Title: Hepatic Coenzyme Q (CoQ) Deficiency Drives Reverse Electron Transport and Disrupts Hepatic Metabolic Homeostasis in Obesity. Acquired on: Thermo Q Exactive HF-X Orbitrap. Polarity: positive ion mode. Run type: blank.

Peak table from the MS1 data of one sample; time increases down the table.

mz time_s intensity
155.043 1077 9.4e3
239.089 1077 9.3e3
179.118 1078 3.3e4
300.885 1078 1.3e4
294.228 1078 8.8e3
87.056 1078 7.4e3
156.139 1079 2.5e4
188.092 1079 9.8e3
126.128 1079 9.3e3
233.202 1081 3.1e4
138.111 1081 3.0e4
261.110 1081 2.6e4
199.144 1081 8.9e3
163.123 1082 2.8e4
302.103 1082 1.4e4
262.192 1082 1.1e4
219.186 1083 2.3e4
168.150 1083 1.0e4
166.142 1083 8.7e3
663.454 1083 8.4e3
211.097 1085 9.8e3
203.184 1085 8.6e3
144.139 1085 7.4e3
193.170 1086 8.6e3
206.174 1086 8.6e3
222.079 1086 7.4e3
134.097 1087 2.5e4
680.481 1087 1.4e4
157.084 1089 2.9e4
165.103 1089 2.2e4
225.196 1090 1.3e4
101.108 1092 9.1e3
110.061 1092 8.3e3
266.119 1092 8.0e3
321.240 1094 1.0e4
314.342 1094 9.8e3
212.165 1094 7.6e3
102.034 1096 1.1e4
264.955 1097 2.4e4
236.864 1097 8.7e3
401.174 1097 7.8e3
301.072 1097 6.7e3
251.056 1098 2.1e4
336.153 1100 8.4e3
278.903 1101 3.7e4
218.016 1101 1.1e4
168.150 1101 8.8e3
205.034 1101 8.0e3
136.076 1101 6.0e3
194.079 1103 3.8e4
223.097 1103 1.2e4
209.165 1104 1.0e4
381.881 1104 8.4e3
619.528 1105 3.4e4
148.112 1105 1.6e4
145.015 1105 1.4e4
328.842 1105 7.3e3
242.973 1107 4.3e4
187.006 1107 9.7e3
81.045 1107 8.9e3
110.097 1108 8.6e3
421.336 1108 7.7e3
193.123 1108 6.4e3
422.870 1110 8.2e3
261.149 1110 6.9e3
188.092 1110 6.7e3
139.112 1110 6.1e3
396.916 1111 1.4e4
642.603 1111 1.4e4
172.133 1111 6.4e3
400.888 1112 2.2e4
380.917 1112 9.3e3
113.133 1112 6.7e3
116.082 1114 8.7e3
234.912 1115 1.5e4
241.059 1115 1.3e4
111.056 1115 7.2e3
236.864 1117 8.1e3
221.898 1117 7.4e3
118.123 1117 6.7e3
242.175 1117 6.4e3
322.910 1118 2.7e4
178.142 1118 2.2e4
259.191 1118 1.2e4
279.094 1118 7.9e3
107.967 1119 1.0e4
182.081 1119 8.7e3
243.057 1119 7.2e3
299.965 1119 7.0e3
382.877 1121 2.2e4
236.128 1121 9.0e3
239.070 1121 8.3e3
87.092 1121 7.5e3
189.020 1122 9.9e3
175.090 1122 8.0e3
643.607 1122 7.5e3
180.175 1124 1.9e4
236.910 1124 1.5e4
346.006 1124 8.3e3
283.081 1124 7.0e3
226.108 1124 6.9e3
324.147 1125 1.4e4
80.949 1125 1.1e4
346.947 1125 1.0e4
321.914 1125 8.2e3
153.128 1125 6.8e3
154.947 1127 3.7e4
146.948 1127 9.8e3
116.053 1127 9.0e3
342.975 1127 7.5e3
314.142 1127 7.1e3
295.098 1128 3.0e4
164.144 1128 1.3e4
358.816 1129 8.8e3
279.903 1129 6.1e3
229.034 1130 3.7e4
288.290 1130 1.9e4
196.885 1130 1.5e4
158.097 1130 1.3e4
433.935 1130 9.6e3
163.012 1130 8.6e3
122.097 1132 3.3e4
275.945 1132 3.1e4
269.883 1132 1.0e4
192.139 1132 9.6e3
257.073 1133 1.8e4
316.212 1133 1.6e4
114.070 1133 8.5e3
145.046 1133 7.2e3
70.066 1133 6.5e3
265.887 1135 3.6e4
302.940 1135 1.8e4
106.958 1135 1.2e4
189.998 1135 1.1e4
399.251 1135 9.7e3
251.925 1135 8.4e3
235.061 1135 5.9e3
145.015 1136 1.7e4
140.107 1136 1.6e4
196.155 1136 1.4e4
309.227 1136 1.3e4
415.777 1136 1.2e4
121.029 1136 9.1e3
328.988 1138 2.8e4
281.082 1138 1.5e4
164.996 1138 1.3e4
267.172 1138 1.2e4
364.142 1138 1.0e4
413.779 1139 2.2e4
293.103 1139 1.9e4
367.871 1139 1.7e4
251.047 1139 1.7e4
347.001 1139 1.4e4
354.820 1139 1.4e4
304.285 1139 1.2e4
273.921 1139 1.1e4
114.114 1139 1.1e4
260.926 1139 1.0e4
174.113 1139 9.4e3
224.891 1139 9.4e3
275.928 1139 7.9e3
172.146 1140 1.5e4
390.259 1140 1.4e4
344.008 1140 1.1e4
242.157 1140 1.1e4
228.039 1140 1.1e4
117.091 1140 8.7e3
87.092 1140 8.4e3
141.128 1140 6.2e3
304.899 1142 2.6e4
315.968 1142 1.9e4
175.083 1142 1.6e4
422.870 1142 1.4e4
337.129 1142 1.3e4
239.015 1142 6.8e3
267.885 1143 3.4e4
363.874 1143 2.6e4
164.991 1143 2.5e4
147.978 1143 2.3e4
144.950 1143 2.2e4
195.073 1143 2.0e4
239.081 1143 1.8e4
323.851 1143 1.5e4
180.063 1143 1.3e4
283.819 1143 1.1e4
79.019 1143 1.0e4
365.872 1144 4.2e4
330.987 1144 2.7e4
288.916 1144 1.5e4
150.092 1144 1.3e4
156.113 1144 9.8e3
253.924 1144 9.6e3
240.181 1146 3.9e4
214.895 1146 3.0e4
257.303 1146 1.3e4
411.780 1146 1.1e4
193.170 1146 1.1e4
356.818 1147 1.8e4
328.842 1147 1.5e4
243.183 1147 8.8e3
